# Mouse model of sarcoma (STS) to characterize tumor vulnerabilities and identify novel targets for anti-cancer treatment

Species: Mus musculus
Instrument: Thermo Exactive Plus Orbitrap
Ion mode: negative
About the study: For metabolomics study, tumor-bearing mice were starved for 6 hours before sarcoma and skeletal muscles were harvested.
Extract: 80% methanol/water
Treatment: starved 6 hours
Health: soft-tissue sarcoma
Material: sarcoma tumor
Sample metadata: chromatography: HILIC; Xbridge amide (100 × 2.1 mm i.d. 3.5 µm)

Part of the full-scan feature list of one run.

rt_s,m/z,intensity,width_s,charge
166,442.231,5.2e4,5,-
166,89.969,2.9e4,5,-
166,197.097,2.9e4,22,-
166,132.886,2.3e4,11,-
166,217.003,2.1e4,7,-
166,258.056,2.0e4,5,-
167,578.303,3.9e5,6,1
167,332.059,1.7e5,6,-
167,514.306,1.6e5,6,1
167,619.291,9.8e4,13,1
167,602.346,9.8e4,11,1
167,181.000,8.2e4,12,-
167,144.870,6.7e4,9,-
167,146.867,5.5e4,9,-
167,334.056,5.5e4,6,-
167,528.308,5.2e4,6,-
167,115.040,4.8e4,11,-
167,176.039,3.6e4,11,-
167,162.839,3.3e4,11,-
167,129.092,2.8e4,18,-
167,222.077,2.8e4,13,-
167,112.999,2.7e4,4,-
167,156.067,2.7e4,9,-
167,148.864,2.7e4,7,-
167,168.999,2.7e4,8,-
167,151.040,2.6e4,11,-
167,190.051,2.6e4,8,-
167,162.023,1.4e4,12,-
167,74.940,1.1e4,5,-
168,293.033,2.5e5,12,-
168,137.036,1.7e5,16,-
168,134.047,1.5e5,16,-
168,223.170,6.0e4,5,-
168,223.039,5.5e4,15,-
168,538.351,4.7e4,6,-
168,96.970,4.5e4,12,-
168,174.023,3.6e4,9,-
168,580.319,3.4e4,9,-
168,377.258,3.1e4,6,-
168,185.112,2.4e4,18,-
